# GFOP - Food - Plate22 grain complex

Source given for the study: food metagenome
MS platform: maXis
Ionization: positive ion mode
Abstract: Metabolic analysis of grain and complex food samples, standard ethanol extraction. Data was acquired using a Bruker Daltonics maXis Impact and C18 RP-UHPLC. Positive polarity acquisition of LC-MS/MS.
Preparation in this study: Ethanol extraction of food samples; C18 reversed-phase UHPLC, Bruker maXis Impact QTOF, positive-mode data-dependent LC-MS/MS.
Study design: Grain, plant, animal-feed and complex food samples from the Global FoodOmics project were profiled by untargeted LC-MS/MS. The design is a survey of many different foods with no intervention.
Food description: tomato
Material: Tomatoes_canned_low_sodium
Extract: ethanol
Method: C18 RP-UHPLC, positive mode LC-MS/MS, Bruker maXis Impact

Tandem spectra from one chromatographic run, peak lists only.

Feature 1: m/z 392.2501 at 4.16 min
86.0955  435 / 120.0794  1000 / 121.0828  113 / 166.0842  46 / 199.1791  118 /
233.1616  130 / 279.1683  147

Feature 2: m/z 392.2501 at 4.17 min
86.0957  522 / 103.0509  54 / 110.0693  52 / 120.0793  1000 / 121.0823  77 /
129.0988  46 / 136.0747  48 / 166.0862  65 / 199.1779  214 / 227.1754  42 /
233.1606  83 / 279.1686  116

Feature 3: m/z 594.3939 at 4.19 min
86.0969  49 / 110.0698  56 / 120.0795  109 / 129.1017  94 / 130.0616  45 /
136.0715  72 / 147.1130  55 / 159.0880  129 / 161.1289  73 / 201.1216  81 /
219.1439  46 / 230.1294  42 / 255.2098  345 / 256.2090  59 / 273.2177  40 /
435.2697  259 / 436.2699  70 / 547.3517  53 / 574.3620  42 / 576.3857  1000 /
577.3857  465 / 578.3826  83 / 592.3717  43 / 594.3918  416

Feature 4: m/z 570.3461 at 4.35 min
70.0640  61 / 84.0808  47 / 86.0967  293 / 120.0793  180 / 129.1008  183 /
136.0746  124 / 159.0874  80 / 171.0751  57 / 183.1475  155 / 185.0906  646 /
186.0886  57 / 196.0594  196 / 199.1780  80 / 201.1233  84 / 211.1427  201 /
213.0857  1000 / 214.0903  78 / 221.1293  53 / 227.1698  62 / 229.1172  71 /
229.1534  63 / 245.1853  87 / 249.1222  82 / 249.1622  51 / 257.0818  57 /
266.1476  62 / 298.1744  88 / 308.1579  112 / 326.1670  873 / 327.1723  153 /
411.2603  65 / 439.2514  256 / 440.2583  65 / 457.2670  50 / 473.2782  52 /
570.3463  121

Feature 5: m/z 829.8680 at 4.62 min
120.0817  119 / 145.0466  51 / 155.0812  300 / 159.0903  75 / 163.0362  185 /
166.0831  123 / 198.1226  80 / 212.1048  43 / 226.1193  439 / 227.1203  56 /
237.1252  113 / 294.1435  87 / 391.1979  1000 / 392.2006  230 / 393.2005  75 /
584.7422  50 / 620.2747  74 / 634.2658  81

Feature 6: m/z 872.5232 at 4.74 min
86.0974  88 / 155.0808  120 / 213.1592  110 / 217.1346  107 / 270.1799  149 /
302.1479  139 / 331.1765  205 / 359.1707  429 / 360.1740  146 / 369.2483  80 /
373.2169  152 / 401.2205  118 / 430.2436  511 / 431.2487  228 / 458.2383  851 /
459.2458  182 / 472.2549  91 / 512.2916  125 / 516.2517  99 / 526.3049  129 /
534.2520  110 / 543.3282  461 / 544.3307  120 / 557.3062  265 / 571.3233  638 /
572.3247  300 / 577.3807  108 / 579.3808  92 / 642.3959  358 / 643.4042  125 /
670.3903  581 / 671.3978  347 / 684.4052  114 / 783.4731  454 / 784.4840  194 /
872.5231  1000

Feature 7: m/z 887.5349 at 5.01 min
136.0779  47 / 163.0668  53 / 474.2826  52 / 887.5339  1000

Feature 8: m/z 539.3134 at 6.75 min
86.0977  42 / 146.9817  727 / 184.0730  140 / 240.0981  51 / 337.2737  686 /
338.2766  103 / 359.2534  60 / 483.2482  488 / 484.2520  102 / 537.3029  1000 /
539.3153  66

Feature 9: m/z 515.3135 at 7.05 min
86.0974  50 / 104.1064  232 / 146.9812  169 / 184.0726  115 / 313.2732  205 /
415.2209  46 / 459.2480  1000 / 460.2481  167 / 478.3271  58

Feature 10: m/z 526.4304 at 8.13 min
89.0607  611 / 133.0855  1000 / 177.1113  439 / 327.2033  650 / 328.2010  190

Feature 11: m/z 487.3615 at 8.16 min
91.0511  25 / 133.1013  128 / 149.0966  61 / 487.3608  1000

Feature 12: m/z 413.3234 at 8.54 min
135.0422  109 / 413.3254  1000

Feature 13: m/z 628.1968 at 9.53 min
73.0477  65 / 149.0440  50 / 167.0566  95 / 223.0642  604 / 224.0620  125 /
225.0439  323 / 226.0425  78 / 227.0377  57 / 266.9985  79 / 281.0497  140 /
285.0067  431 / 286.0121  54 / 287.0078  57 / 297.0786  113 / 299.0632  576 /
300.0605  214 / 301.0632  121 / 303.0180  48 / 341.0165  50 / 355.0697  1000 /
356.0706  480 / 357.0673  248 / 358.0729  82 / 359.0270  290 / 360.0277  77 /
361.0271  60 / 371.1022  229 / 372.0994  142 / 429.0875  95 / 625.0349  89

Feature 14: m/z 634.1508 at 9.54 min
300.0750  152 / 357.0659  309 / 373.0941  129 / 634.1496  1000

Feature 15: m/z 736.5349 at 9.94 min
184.0721  26 / 306.2809  6 / 510.2981  5 / 736.5343  1000

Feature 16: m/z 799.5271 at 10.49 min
184.0738  32 / 195.0041  114 / 196.0735  44 / 519.2932  172 / 520.2800  31 /
521.3073  104 / 659.5895  39 / 799.5330  1000

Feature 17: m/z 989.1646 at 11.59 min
157.1226  56 / 200.1183  37 / 417.2518  40 / 591.3700  39 / 649.4168  64 /
765.5098  50 / 986.1835  62 / 986.6754  54 / 989.1599  1000

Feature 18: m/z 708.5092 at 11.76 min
439.2030  90 / 440.2064  47 / 495.2660  668 / 496.2697  236 / 497.2760  52 /
551.3311  1000 / 552.3320  263 / 553.3406  76 / 607.3930  963 / 608.3953  406 /
609.3961  76 / 663.4539  766 / 664.4567  451 / 665.4610  100 / 706.1281  43

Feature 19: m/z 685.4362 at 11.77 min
685.2935  9 / 685.4358  1000

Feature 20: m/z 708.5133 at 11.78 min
439.2041  115 / 495.2662  743 / 496.2679  251 / 497.2763  50 / 551.3294  915 /
552.3328  351 / 553.3326  69 / 607.3912  1000 / 608.3959  504 / 609.3998  109 /
663.4532  872 / 664.4578  386 / 665.4655  101

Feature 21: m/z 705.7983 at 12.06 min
495.2688  67 / 510.3174  50 / 551.3342  47 / 607.3885  97 / 608.3938  62 /
663.4568  140 / 690.1361  67 / 690.4598  60 / 705.8015  1000
